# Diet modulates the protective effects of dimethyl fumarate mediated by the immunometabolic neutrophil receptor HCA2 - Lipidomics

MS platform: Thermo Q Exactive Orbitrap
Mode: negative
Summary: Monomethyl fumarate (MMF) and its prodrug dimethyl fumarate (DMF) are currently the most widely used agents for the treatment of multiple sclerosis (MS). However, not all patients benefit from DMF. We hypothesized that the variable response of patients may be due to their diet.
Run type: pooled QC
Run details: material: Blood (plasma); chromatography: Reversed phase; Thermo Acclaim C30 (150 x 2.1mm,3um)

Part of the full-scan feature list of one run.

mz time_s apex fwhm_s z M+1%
1604.090 448 3.6e5 15 1 94
1554.074 448 3.0e5 12 1 102
721.551 448 2.9e5 15 - -
608.265 448 2.5e5 12 - -
1672.078 448 2.4e5 15 1 109
1740.066 448 2.3e5 14 1 83
832.512 448 1.8e5 39 - -
1690.052 448 1.7e5 12 1 91
1808.054 448 1.6e5 14 1 107
661.529 448 1.4e5 13 - -
1877.040 448 1.4e5 12 - -
711.545 448 1.4e5 19 - -
1826.028 448 1.3e5 15 - -
868.571 448 1.3e5 17 1 54
770.499 448 1.3e5 15 - -
1088.477 448 1.2e5 14 - -
1422.809 448 1.1e5 12 1 93
970.473 448 1.1e5 14 - -
1038.462 448 1.0e5 14 - -
839.561 448 1.0e5 27 - -
1106.449 448 9.8e4 14 1 56
786.530 448 9.8e4 14 - -
886.544 448 8.5e4 17 - -
927.537 448 7.2e4 23 - -
1174.436 448 6.6e4 19 - -
856.419 448 3.9e4 13 - -
910.504 451 9.0e5 15 1 47
978.491 451 5.7e5 15 1 49
901.544 451 5.3e5 15 - -
820.514 451 4.5e5 15 1 52
1046.479 451 4.4e5 15 1 47
1114.465 451 2.3e5 15 - -
1758.038 451 1.4e5 12 1 125
884.530 451 1.3e5 12 - -
1182.453 451 1.2e5 12 - -
1708.031 451 1.1e5 23 - -
1662.066 451 9.0e4 12 - -
903.553 451 7.1e4 19 - -
1730.060 451 6.9e4 22 - -
1661.067 451 5.0e4 14 - -
696.542 455 1.4e5 20 - -
632.493 458 7.2e5 13 1 37
1004.506 458 7.0e5 17 1 62
705.555 458 3.5e5 13 - -
1530.075 458 2.6e5 13 - -
1372.793 458 2.2e5 13 - -
1598.066 458 2.1e5 13 - -
1666.054 458 1.3e5 16 - -
614.482 458 1.1e5 21 - -
904.532 458 7.9e4 13 - -
927.492 458 7.1e4 12 - -
1271.747 460 8.0e5 13 1 70
847.597 460 5.2e5 13 1 55
1556.088 460 5.1e5 17 1 120
559.473 460 4.8e5 21 1 40
907.535 460 4.2e5 17 - -
1624.075 460 3.6e5 21 1 143
844.571 460 3.4e5 21 1 48
1072.495 460 3.4e5 17 1 57
1489.096 460 3.3e5 13 - -
795.519 460 3.2e5 17 - -
1580.089 460 3.1e5 29 1 96
781.487 460 2.9e5 20 - -
924.576 460 2.9e5 13 - -
1648.078 460 2.4e5 20 1 94
1692.064 460 2.4e5 21 1 159
2430.624 460 1.9e5 17 1 93
1760.052 460 1.8e5 20 1 103
2363.643 460 1.7e5 20 - -
1785.059 460 1.2e5 13 - -
912.558 460 1.0e5 13 - -
1208.469 460 9.6e4 13 - -
786.508 464 8.1e5 14 1 54
1742.079 464 7.0e5 14 1 111
1793.099 464 7.0e5 14 - -
796.515 464 6.7e5 17 1 57
864.574 464 5.8e5 17 1 64
894.586 464 4.9e5 14 1 54
1122.510 464 4.2e5 14 1 61
361.163 464 3.9e5 64 - -
840.530 464 3.8e5 14 1 53
1810.067 464 3.5e5 23 1 112
932.564 464 3.1e5 14 - -
1878.057 464 2.6e5 17 1 107
2481.641 464 2.3e5 21 1 64
2549.624 464 2.0e5 27 - -
867.549 464 2.0e5 14 - -
745.503 464 2.0e5 14 - -
1190.497 464 1.9e5 10 1 68
996.492 464 1.8e5 20 - -
405.189 464 1.7e5 47 - -
2529.643 464 1.6e5 21 - -
2617.606 464 1.6e5 31 - -
976.508 464 1.5e5 13 - -
2615.605 464 1.4e5 24 - -
2567.599 464 1.3e5 31 - -
1828.040 464 1.2e5 20 - -
998.491 464 9.3e4 14 - -
1680.121 464 9.0e4 30 - -
1592.079 464 7.3e4 14 - -
862.561 468 5.7e5 18 1 55
1630.106 468 3.5e5 17 1 111
808.550 468 3.0e5 23 - -
1698.094 468 2.7e5 17 1 93
1064.481 468 2.4e5 17 - -
1014.463 468 1.2e5 17 - -
1820.020 468 9.8e4 23 - -
1061.482 472 8.7e5 10 - -
1613.061 472 8.2e5 14 1 102
703.540 472 7.1e5 24 - -
1731.065 472 5.6e5 10 1 111
1637.060 472 5.4e5 20 1 118
957.444 472 5.0e5 13 - -
1800.059 472 3.1e5 10 - -
969.531 472 1.2e5 17 - -
1775.049 474 6.4e5 13 1 104
602.483 474 6.0e5 10 - -
771.519 474 4.9e5 17 1 42
2420.623 474 3.4e5 17 1 153
1843.038 474 3.3e5 13 1 97
2521.585 474 3.0e5 19 1 76
2497.590 474 2.4e5 10 1 135
2545.586 474 2.2e5 13 1 102
2395.618 474 1.6e5 13 - -
823.598 474 1.3e5 31 - -
2473.598 474 1.1e5 30 - -
2643.574 474 9.4e4 16 - -
2692.552 474 9.2e4 30 - -
840.578 478 8.0e5 17 1 48
1632.120 478 6.5e5 19 1 115
1582.104 478 6.4e5 16 1 92
816.531 478 4.9e5 13 1 52
972.490 478 4.8e5 10 - -
712.494 478 4.2e5 13 1 48
1650.093 478 3.4e5 33 - -
1700.108 478 3.2e5 19 1 106
1109.694 478 2.8e5 10 - -
2488.610 478 2.3e5 24 - -
693.472 478 2.2e5 13 - -
2556.590 478 2.1e5 23 1 149
2414.665 478 2.0e5 21 - -
1585.122 478 1.8e5 31 - -
782.535 478 1.8e5 23 - -
983.461 478 1.7e5 16 - -
2550.617 478 1.6e5 27 - -
1108.465 478 1.5e5 21 - -
868.571 478 1.4e5 16 - -
1125.560 478 1.3e5 13 - -
1766.043 478 1.3e5 13 - -
2641.578 478 1.3e5 20 - -
1822.035 478 1.2e5 37 - -
1787.071 478 1.2e5 30 - -
1834.025 478 1.1e5 16 - -
1733.082 481 8.6e5 13 1 111
1744.093 481 7.9e5 16 1 107
870.586 481 7.0e5 27 1 44
1801.065 481 5.0e5 19 1 86
2447.645 481 4.6e5 13 1 65
1812.081 481 4.1e5 31 1 97
1768.086 481 3.4e5 19 1 101
2515.627 481 3.0e5 13 - -
843.550 481 2.9e5 17 - -
752.523 481 2.9e5 14 1 58
1689.097 481 2.3e5 13 - -
1869.057 481 2.1e5 23 1 120
1791.051 481 2.1e5 16 - -
2584.609 481 1.9e5 13 - -
908.563 481 1.9e5 21 - -
1880.064 481 1.7e5 34 1 122
2625.587 481 1.6e5 19 1 151
2571.588 481 1.6e5 24 - -
2573.605 481 1.5e5 33 - -
938.573 481 1.5e5 17 - -
2590.580 481 1.5e5 35 1 81
767.487 481 1.5e5 13 - -
708.519 481 1.3e5 14 - -
2651.591 481 1.2e5 17 - -
1948.054 481 1.1e5 17 - -
325.184 481 9.1e4 26 - -
1615.078 485 9.1e5 14 1 96
1030.524 485 8.4e5 23 1 54
1019.510 485 6.1e5 17 1 58
1683.058 485 4.5e5 17 1 92
1098.510 485 4.3e5 23 1 60
1718.068 485 4.3e5 23 1 93
1751.045 485 2.9e5 27 1 113
1087.497 485 2.7e5 21 1 72
1741.032 485 2.4e5 20 - -
968.562 485 2.4e5 17 1 75
1819.030 485 2.0e5 23 1 104
1938.044 485 1.7e5 10 - -
880.533 485 1.6e5 14 - -
1155.485 485 1.5e5 14 - -
1006.563 485 1.1e5 17 - -
2668.559 485 9.4e4 20 - -
362.167 485 8.8e4 61 - -
1044.539 485 8.2e4 21 - -
969.494 487 8.2e5 14 1 47
1037.482 487 4.4e5 14 - -
782.499 487 3.2e5 14 - -
